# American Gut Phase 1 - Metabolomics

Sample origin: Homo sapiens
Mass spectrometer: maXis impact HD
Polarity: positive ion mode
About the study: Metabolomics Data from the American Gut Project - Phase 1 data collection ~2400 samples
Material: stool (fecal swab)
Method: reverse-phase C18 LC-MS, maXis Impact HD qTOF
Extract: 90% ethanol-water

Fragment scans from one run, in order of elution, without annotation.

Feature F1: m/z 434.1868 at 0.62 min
ABUNDANT (over 30%): 434.1903 | LESS ABUNDANT (10 to 30%): 201.0708; 234.1030; 343.2447 | LOW ABUNDANCE (up to 10%): 98.0605; 131.0834; 131.9486; 138.0540; 151.0588; 155.1132; 167.0213; 169.1043; 173.0735; 222.0149; 279.0843; 283.2219; 289.1716; 295.2263; 298.2096; 311.8727; 328.1255; 333.9586; 334.0879; 343.1340; 356.0107; 391.8319; 416.1502; 419.1362

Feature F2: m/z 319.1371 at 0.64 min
ABUNDANT (over 30%): 319.1377 | LESS ABUNDANT (10 to 30%): 247.0454; 301.0646; 317.1739 | LOW ABUNDANCE (up to 10%): 116.9634; 124.0838; 151.0327; 158.1031; 161.0059; 171.0012; 181.0791; 187.1227; 188.0562; 189.0047; 199.1112; 211.1059; 217.0416; 219.0042; 234.0726; 240.1037; 241.0058; 267.0678; 268.0867; 270.8925; 274.0613; 276.0103; 297.1389; 299.0247

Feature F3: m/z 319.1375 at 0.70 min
ABUNDANT (over 30%): 319.1380 | LOW ABUNDANCE (up to 10%): 84.9531; 99.9878; 138.1303; 153.0291; 166.0885; 172.0965; 174.1135; 176.0369; 180.9727; 187.1357; 196.1319; 199.1088; 200.0794; 203.0216; 207.0640; 213.0608; 223.0102; 232.9307; 245.9629; 247.0546; 254.9280; 263.0880; 272.0872; 291.7482; 317.1308; 317.1587; 317.2109

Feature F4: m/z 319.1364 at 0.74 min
ABUNDANT (over 30%): 319.1382 | LOW ABUNDANCE (up to 10%): 83.0609; 110.0695; 115.0558; 125.0243; 146.0270; 166.0472; 183.0668; 186.9711; 192.9364; 199.1069; 199.9499; 201.0769; 208.0442; 217.0876; 223.0771; 237.0078; 243.1085; 249.0634; 266.0149; 266.0749; 270.1582; 273.0652; 291.8608; 292.9848; 294.9656; 295.0076; 316.0217

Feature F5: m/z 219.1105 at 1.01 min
ABUNDANT (over 30%): 202.1098; 217.1057; 219.1114 | LESS ABUNDANT (10 to 30%): 90.0529; 98.0248; 126.0466; 130.0551; 142.0081; 146.0274; 148.0578; 149.0407; 184.0995; 188.0352; 200.0907; 207.0633; 212.9582; 217.0734 | LOW ABUNDANCE (up to 10%): 103.0773; 129.9785; 137.0367; 187.9994

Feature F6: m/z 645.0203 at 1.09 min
ABUNDANT (over 30%): 170.0210; 256.0948; 267.1051; 300.1146; 318.8952; 320.1006; 413.0459; 434.2507; 458.9329; 464.0146; 464.4421; 475.9596; 507.5917; 510.5576; 523.9967; 527.9610; 542.0042; 602.0135; 603.0120; 641.4611; 642.9822; 643.2237

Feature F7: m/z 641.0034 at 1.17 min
ABUNDANT (over 30%): 499.9947; 548.3887; 602.0363; 622.0303; 637.9899; 640.9941 | LESS ABUNDANT (10 to 30%): 122.1074; 123.9963; 180.0325; 210.8601; 230.9116; 232.9284; 239.1343; 267.0484; 268.9175; 269.0513; 285.2341; 338.0546; 402.0731; 428.0291; 454.8594; 522.0110; 535.9424; 551.7915; 567.0238; 582.2888; 603.0499; 635.0278

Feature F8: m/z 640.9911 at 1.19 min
ABUNDANT (over 30%): 309.9530; 332.9503; 343.8773; 393.1927; 393.9657; 399.0286; 409.4488; 426.7862; 444.6987; 465.6783; 476.9204; 477.9012; 481.9716; 493.7427; 512.7302; 540.0156; 561.2166; 565.2137; 574.3874; 601.2363; 602.0166; 618.1983; 619.7850; 622.0316; 630.9972

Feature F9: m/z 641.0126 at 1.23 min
ABUNDANT (over 30%): 289.9952; 371.9163; 522.9786; 524.0714; 602.0172; 622.0311; 641.0142 | LESS ABUNDANT (10 to 30%): 183.9578; 184.9595; 214.9147; 243.9453; 256.0139; 279.0089; 316.8872; 333.9935; 351.9621; 353.1423; 356.1171; 401.2575; 450.4191; 481.1786; 505.1979; 518.0003; 526.9319; 536.0240; 601.9671; 636.3693; 638.7070

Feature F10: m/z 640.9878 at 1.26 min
ABUNDANT (over 30%): 218.9931; 246.9219; 275.9199; 352.0264; 359.1463; 391.0303; 405.9926; 455.1745; 530.0954; 540.0012; 596.7280; 602.0209; 640.9789 | LESS ABUNDANT (10 to 30%): 267.9418; 361.9041; 392.7410; 427.8205; 477.6940; 513.1235; 515.9235; 517.9368; 529.9785; 537.1027; 560.5390; 571.1581; 617.7500; 630.7857; 637.9736

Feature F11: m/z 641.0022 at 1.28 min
ABUNDANT (over 30%): 272.0205; 287.0636; 351.9662; 353.9490; 414.7687; 432.0205; 501.9708; 507.8978; 544.1927; 552.6030; 582.8828; 602.0292; 622.0278; 640.9996 | LESS ABUNDANT (10 to 30%): 434.2180; 581.9992; 604.0249

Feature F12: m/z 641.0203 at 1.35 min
ABUNDANT (over 30%): 514.7386; 559.2104; 602.0273; 603.9307 | LESS ABUNDANT (10 to 30%): 291.9472; 307.0439; 319.9867; 329.9700; 332.0439; 357.1941; 391.1031; 400.0273; 408.0332; 416.9716; 436.4084; 440.0843; 453.9949; 457.9840; 479.9870; 516.0413; 550.0019; 562.0159; 575.9634; 576.9430; 577.2331; 579.9442; 582.0051; 603.1310

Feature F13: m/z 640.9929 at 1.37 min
ABUNDANT (over 30%): 189.0446; 251.9907; 252.9285; 254.9239; 286.0197; 287.9542; 297.9897; 331.1187; 335.1443; 372.0023; 376.8819; 390.0014; 391.9853; 395.0652; 404.8985; 459.3863; 473.8456; 501.9835; 542.0532; 570.9003; 573.1305; 589.6135; 597.1638; 602.0281 | LESS ABUNDANT (10 to 30%): 460.9539; 495.9477

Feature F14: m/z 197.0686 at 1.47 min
ABUNDANT (over 30%): 197.0689 | LESS ABUNDANT (10 to 30%): 172.9776 | LOW ABUNDANCE (up to 10%): 84.9270; 125.0953; 129.0475; 140.0480; 174.0749; 182.0325; 192.9863

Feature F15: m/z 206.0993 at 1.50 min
ABUNDANT (over 30%): 146.0607; 188.0722 | LESS ABUNDANT (10 to 30%): 132.0850; 144.0809; 159.0930; 189.0733 | LOW ABUNDANCE (up to 10%): 115.0564; 118.0690; 130.0675; 142.0651; 147.0704; 159.0688; 177.0260; 178.0526; 183.0419; 188.0428; 190.0757

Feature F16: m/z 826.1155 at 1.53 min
ABUNDANT (over 30%): 622.0271 | LESS ABUNDANT (10 to 30%): 188.0722; 189.0713; 203.0465; 205.0961; 206.0322; 351.9606; 353.9573; 389.9558; 492.4969; 582.0211; 638.8477; 643.9950 | LOW ABUNDANCE (up to 10%): 186.0937; 201.1376; 206.1026; 247.9241; 372.9699; 393.9630; 455.9923; 498.9450; 540.0081; 555.2377; 602.4805; 623.0317; 634.0771; 758.8232; 768.9554

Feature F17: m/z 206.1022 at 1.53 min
ABUNDANT (over 30%): 146.0600; 188.0706 | LESS ABUNDANT (10 to 30%): 144.0804; 159.0955; 189.0727 | LOW ABUNDANCE (up to 10%): 117.0599; 118.0607; 132.0818; 149.0579; 165.1158; 170.0617; 195.9814; 197.0732

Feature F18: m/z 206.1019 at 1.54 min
ABUNDANT (over 30%): 146.0611; 188.0719 | LESS ABUNDANT (10 to 30%): 118.0625; 159.0910 | LOW ABUNDANCE (up to 10%): 117.0576; 132.0841; 134.0308; 142.0640; 145.9250; 147.0606; 161.0174; 170.0634; 181.9466; 189.0766; 190.0775; 206.0999

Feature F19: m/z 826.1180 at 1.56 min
ABUNDANT (over 30%): 205.0969; 622.0291 | LESS ABUNDANT (10 to 30%): 188.0707 | LOW ABUNDANCE (up to 10%): 160.0935; 188.0355; 189.0759; 229.9277; 243.9376; 246.9583; 270.9927; 271.0277; 275.1096; 289.9457; 290.9015; 307.9557; 335.0228; 393.0343; 421.1331; 459.9084; 474.9444; 490.3315; 493.4558; 512.4697; 540.0132; 621.1009; 623.0491; 713.9224; 729.2178

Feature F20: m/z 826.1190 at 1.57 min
ABUNDANT (over 30%): 205.0992; 622.0274 | LESS ABUNDANT (10 to 30%): 188.0719; 623.0334 | LOW ABUNDANCE (up to 10%): 130.0648; 144.0834; 146.0632; 206.1040; 218.9982; 226.9215; 245.9388; 269.9412; 274.9356; 404.9681; 444.1276; 477.9940; 514.9378; 539.9944; 550.5529; 555.2132; 582.5368; 622.1255; 624.0177; 633.9814; 644.0170; 650.3083; 728.0421; 807.0536

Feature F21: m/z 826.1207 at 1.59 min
ABUNDANT (over 30%): 622.0284 | LESS ABUNDANT (10 to 30%): 188.0692; 205.0961; 206.0999; 623.0234 | LOW ABUNDANCE (up to 10%): 144.0773; 175.9805; 210.9281; 232.9285; 243.9456; 262.0703; 263.9340; 270.9094; 279.0317; 287.9409; 329.9553; 352.9599; 369.0248; 390.9831; 393.9664; 455.8063; 456.3466; 458.9554; 540.0021; 552.8086; 558.0116; 585.1110; 623.0681

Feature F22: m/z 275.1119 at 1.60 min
ABUNDANT (over 30%): 275.1122 | LESS ABUNDANT (10 to 30%): 252.0387; 259.1159 | LOW ABUNDANCE (up to 10%): 169.9190; 197.0774; 233.1322; 255.0318; 261.8828

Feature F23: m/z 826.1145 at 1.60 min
ABUNDANT (over 30%): 622.0275 | LESS ABUNDANT (10 to 30%): 188.0702; 205.0939; 623.0338 | LOW ABUNDANCE (up to 10%): 144.0777; 203.1412; 206.0939; 248.9266; 269.9354; 283.0576; 287.9532; 290.9207; 309.9486; 311.9552; 331.9495; 332.9382; 395.9649; 440.4210; 459.4475; 477.9914; 540.0043; 552.0103; 568.9901; 602.0214; 616.5602; 657.9693; 664.7720; 776.0091

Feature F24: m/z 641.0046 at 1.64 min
ABUNDANT (over 30%): 140.0681; 289.9508; 310.9360; 316.9743; 351.1705; 393.9718; 415.0331; 416.9044; 427.1553; 544.2802; 551.5397; 602.0319; 605.0253; 640.9996 | LESS ABUNDANT (10 to 30%): 186.9655; 228.9073; 245.9268; 246.0035; 248.9403; 317.8167; 392.7825; 426.8676; 433.9258; 464.5013; 497.0001; 540.0051; 636.3695; 638.9583

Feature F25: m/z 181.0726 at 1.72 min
ABUNDANT (over 30%): 181.0692 | LESS ABUNDANT (10 to 30%): 111.9650; 124.0579 | LOW ABUNDANCE (up to 10%): 97.9654; 100.9447; 135.9392; 139.9214; 157.9698; 163.0589; 164.9359

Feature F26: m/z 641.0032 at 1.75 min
ABUNDANT (over 30%): 233.9348; 264.9225; 267.9441; 311.9407; 331.2135; 333.9565; 351.9637; 357.2380; 372.3174; 409.1228; 428.9828; 457.1229; 473.0405; 500.0221; 505.8662; 521.6841; 547.2014; 559.9346; 602.0269; 603.0367; 616.0494; 617.9734; 623.0336; 628.5596; 637.9705; 640.9972

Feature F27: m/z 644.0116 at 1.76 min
ABUNDANT (over 30%): 644.0090 | LESS ABUNDANT (10 to 30%): 602.0234; 641.5207 | LOW ABUNDANCE (up to 10%): 148.9665; 190.0148; 193.0523; 208.9244; 265.9583; 278.0779; 347.9418; 359.1210; 371.9727; 391.0432; 397.9499; 466.0876; 478.0133; 501.1687; 504.7463; 513.1645; 539.0975; 540.0126; 571.0687; 598.9514; 603.0051; 626.9685; 639.9732; 641.0112; 642.4851

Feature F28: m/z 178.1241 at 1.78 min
ABUNDANT (over 30%): 119.0486; 178.1225 | LESS ABUNDANT (10 to 30%): 91.0582; 128.9510 | LOW ABUNDANCE (up to 10%): 120.0536; 121.0623; 127.9711; 134.9566; 155.9784; 159.1201

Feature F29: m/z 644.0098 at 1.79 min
ABUNDANT (over 30%): 644.0123 | LESS ABUNDANT (10 to 30%): 641.0091 | LOW ABUNDANCE (up to 10%): 195.9127; 209.9617; 244.9240; 247.9391; 272.9410; 273.0493; 289.0609; 291.0600; 293.0642; 353.0567; 360.8854; 368.9607; 374.9794; 417.6691; 462.9057; 547.9557; 558.6132; 566.5643; 596.0565; 602.0262; 632.1040; 639.9565; 640.9246; 641.0992; 641.5090; 642.5083

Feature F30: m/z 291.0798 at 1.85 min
ABUNDANT (over 30%): 289.0893; 291.0822 | LESS ABUNDANT (10 to 30%): 233.0737 | LOW ABUNDANCE (up to 10%): 84.0827; 85.0642; 136.0570; 136.0762; 152.1134; 159.0318; 177.0283; 181.0359; 182.0151; 187.0586; 188.0911; 192.0059; 205.0495; 223.0229; 227.1966; 232.0647; 242.7878; 246.0712; 250.0549; 252.0742; 265.0948; 269.0494; 273.1201; 283.0399; 289.1825

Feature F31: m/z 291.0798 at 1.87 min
ABUNDANT (over 30%): 289.0900; 291.0782 | LESS ABUNDANT (10 to 30%): 217.0246; 221.0715 | LOW ABUNDANCE (up to 10%): 115.9342; 119.0515; 145.0162; 151.0251; 156.0661; 158.9942; 159.9806; 177.0412; 183.9920; 189.0489; 189.1179; 191.0235; 191.1071; 193.0918; 231.0292; 232.1157; 237.0248; 247.1607; 249.0415; 251.0776; 265.0990; 272.1113; 279.0345; 284.7124

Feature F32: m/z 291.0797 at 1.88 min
ABUNDANT (over 30%): 289.0885; 291.0800 | LESS ABUNDANT (10 to 30%): 151.0780; 177.0401; 195.0505; 251.0832 | LOW ABUNDANCE (up to 10%): 87.0465; 151.0952; 157.0516; 182.0786; 191.0636; 205.0189; 212.0171; 219.0251; 221.0664; 222.0196; 228.2173; 231.0836; 233.0184; 247.0526; 247.0782; 247.9951; 249.0426; 262.0971; 272.1196; 274.1081; 275.1195; 281.1833

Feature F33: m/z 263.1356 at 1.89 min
ABUNDANT (over 30%): 261.1303 | LESS ABUNDANT (10 to 30%): 263.1367

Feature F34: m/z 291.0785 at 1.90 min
ABUNDANT (over 30%): 289.0904; 291.0784 | LESS ABUNDANT (10 to 30%): 195.0519; 205.0187; 221.0733; 231.0874 | LOW ABUNDANCE (up to 10%): 84.0445; 98.0701; 115.0090; 121.0805; 134.9720; 139.0504; 143.9845; 147.9793; 177.0444; 187.0957; 202.9699; 203.0606; 233.0662; 234.0241; 237.0837; 241.1169; 243.1533; 249.0395; 271.0852; 271.1159; 273.1563; 283.0628

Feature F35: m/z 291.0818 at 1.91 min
ABUNDANT (over 30%): 231.0812; 289.0872; 291.0813 | LESS ABUNDANT (10 to 30%): 130.0910; 177.0446; 221.0774 | LOW ABUNDANCE (up to 10%): 89.0557; 98.0971; 132.0524; 150.0647; 176.9839; 181.0348; 195.0492; 196.0034; 207.0542; 222.0158; 226.9912; 227.2050; 232.0807; 239.0769; 246.7982; 253.0704; 262.0578; 265.0356; 271.0270; 271.1057; 272.0463; 289.0243

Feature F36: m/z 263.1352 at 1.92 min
ABUNDANT (over 30%): 261.1319; 263.1368

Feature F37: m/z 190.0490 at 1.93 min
ABUNDANT (over 30%): 162.0553; 190.0510 | LESS ABUNDANT (10 to 30%): 157.0668 | LOW ABUNDANCE (up to 10%): 98.9551; 100.9668; 100.9910; 108.9664; 117.0588; 118.9976; 132.0809; 138.0334; 139.0512; 144.0468; 148.0567; 148.0858; 163.0570; 167.9645; 182.1131

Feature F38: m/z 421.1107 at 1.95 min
ABUNDANT (over 30%): 421.1119 | LESS ABUNDANT (10 to 30%): 149.0682; 190.1338; 355.2811 | LOW ABUNDANCE (up to 10%): 114.0788; 161.0207; 171.1134; 182.0759; 185.0713; 207.0289; 211.0689; 211.9690; 220.0404; 280.0488; 296.0747; 305.0255; 306.9337; 311.8841; 315.6834; 327.1329; 331.2109; 335.0820; 341.1170; 374.1261; 375.0473; 405.9177; 407.1326; 419.2281

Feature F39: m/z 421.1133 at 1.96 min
ABUNDANT (over 30%): 421.1110 | LESS ABUNDANT (10 to 30%): 341.1177 | LOW ABUNDANCE (up to 10%): 93.0669; 133.0244; 137.1296; 170.0827; 174.0741; 177.0529; 210.9042; 222.0806; 239.0755; 249.9800; 257.0274; 277.9857; 306.8003; 323.9699; 331.2050; 337.6958; 338.9564; 366.1295; 375.2104; 377.1019; 395.0194; 395.8036; 419.0765

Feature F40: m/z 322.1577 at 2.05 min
ABUNDANT (over 30%): 303.1439 | LESS ABUNDANT (10 to 30%): 322.1553 | LOW ABUNDANCE (up to 10%): 304.1455

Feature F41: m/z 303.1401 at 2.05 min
ABUNDANT (over 30%): 303.1410 | LESS ABUNDANT (10 to 30%): 200.1681 | LOW ABUNDANCE (up to 10%): 102.0553; 127.0393; 129.1020; 136.1187; 137.0623; 146.0630; 153.0529; 158.1166; 158.9808; 166.0685; 169.0909; 170.1000; 178.1159; 188.1771; 214.0665; 221.1447; 222.9800; 226.1063; 231.0807; 247.1224; 273.0916; 275.0391; 279.0119; 285.1112; 287.1637; 297.0346

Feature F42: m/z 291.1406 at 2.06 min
ABUNDANT (over 30%): 291.1407 | LESS ABUNDANT (10 to 30%): 259.1214 | LOW ABUNDANCE (up to 10%): 114.0630; 137.0434; 149.0228; 152.1092; 205.0945; 213.0896; 240.9176; 254.0786; 273.1643; 275.1835; 288.9776; 289.1762

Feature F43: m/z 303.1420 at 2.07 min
ABUNDANT (over 30%): 303.1445 | LESS ABUNDANT (10 to 30%): 158.1191; 166.0732; 189.1252 | LOW ABUNDANCE (up to 10%): 74.9296; 125.0980; 132.0756; 164.9278; 171.1129; 175.1157; 185.1008; 186.1275; 188.0722; 202.0502; 209.0379; 213.9844; 222.0718; 223.0900; 226.1047; 237.0161; 245.0991; 260.8767; 261.0867; 269.1534; 273.1014; 284.0079; 290.0703; 301.2147

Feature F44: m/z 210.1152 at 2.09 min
ABUNDANT (over 30%): 210.1115 | LESS ABUNDANT (10 to 30%): 130.0646; 168.0690; 169.0986; 178.0492; 182.9669 | LOW ABUNDANCE (up to 10%): 87.0430; 89.0607; 137.0591; 137.1231; 138.0545; 151.0389; 168.9273; 177.0814; 192.1201

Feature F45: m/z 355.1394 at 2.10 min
ABUNDANT (over 30%): 189.0663 | LOW ABUNDANCE (up to 10%): 121.0655; 131.0607; 138.0874; 144.0992; 152.1095; 156.1023; 156.9733; 161.0697; 164.9503; 188.7779; 189.1313; 190.0772; 191.0999; 202.0419; 220.1324; 229.1162; 230.1043; 243.1408; 246.0813; 256.0715; 270.0761; 273.1316; 275.0585; 281.0108; 317.1555; 337.3786; 353.1549

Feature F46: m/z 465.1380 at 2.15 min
ABUNDANT (over 30%): 465.1403 | LOW ABUNDANCE (up to 10%): 101.0640; 107.8690; 110.0629; 133.0882; 161.0504; 163.8009; 164.0726; 177.1171; 200.1025; 217.1285; 232.9494; 236.9603; 243.1235; 247.9341; 251.0870; 283.0868; 284.0505; 285.0877; 305.1526; 307.1769; 323.1026; 335.1031; 365.2336; 419.0726; 423.0243; 432.8846; 463.2091

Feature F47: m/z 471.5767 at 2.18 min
ABUNDANT (over 30%): 161.0660; 321.1222 | LESS ABUNDANT (10 to 30%): 251.0811; 277.0978; 322.1247; 327.1345; 427.1162; 469.1819; 469.2908; 469.6759 | LOW ABUNDANCE (up to 10%): 126.0454; 179.0029; 181.0327; 208.0591; 233.0759; 249.0838; 277.1205; 297.0074; 320.8313; 322.1039; 330.1077; 340.1501; 341.0789; 378.0549; 379.1386; 406.1777; 436.1786; 450.6777

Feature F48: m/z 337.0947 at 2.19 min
ABUNDANT (over 30%): 251.0817; 335.1084; 335.1765; 337.0955 | LESS ABUNDANT (10 to 30%): 125.0586; 145.0189; 152.1060; 159.0357; 208.1034; 222.0215; 263.0595; 277.0975; 317.1152 | LOW ABUNDANCE (up to 10%): 97.0287; 110.0704; 113.0584; 124.9681; 127.0364; 133.0157; 148.0325; 156.0854; 178.0468; 189.0437; 208.0614; 237.0402; 249.0375; 263.0343; 317.1650

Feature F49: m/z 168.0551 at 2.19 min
ABUNDANT (over 30%): 168.0545 | LESS ABUNDANT (10 to 30%): 126.0445 | LOW ABUNDANCE (up to 10%): 84.9614; 115.0082; 120.9808; 127.1021; 127.9766; 129.0891; 130.0482; 133.0241; 134.0311; 134.0616; 135.0516; 139.0511; 139.0722; 140.0511; 145.0167; 145.9642; 146.0448; 147.0408; 148.0583; 149.0722; 150.0009; 155.0488; 158.0437; 160.0537; 162.0151; 163.0270

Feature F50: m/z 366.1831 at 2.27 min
ABUNDANT (over 30%): 347.1671; 366.1804 | LESS ABUNDANT (10 to 30%): 301.1435; 348.1640; 349.1767; 364.1700 | LOW ABUNDANCE (up to 10%): 138.0925; 145.0813; 156.0836; 159.0596; 162.9904; 163.0269; 187.1468; 189.0837; 198.0513; 207.1460; 208.0965; 215.1069; 219.0422; 231.1376; 257.1002; 273.1639; 302.1265; 303.1214; 314.1092; 321.1211; 329.1468; 348.1228

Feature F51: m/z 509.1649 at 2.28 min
ABUNDANT (over 30%): 509.1666 | LOW ABUNDANCE (up to 10%): 87.0435; 108.9506; 117.9939; 129.1055; 133.0879; 176.0696; 185.1101; 196.0648; 199.1073; 221.1331; 231.2064; 237.0161; 247.0451; 250.0649; 307.7208; 327.1990; 332.1280; 344.9379; 349.1794; 352.0818; 366.7477; 375.0639; 483.1145; 489.2079; 491.7203; 495.2098; 506.2811
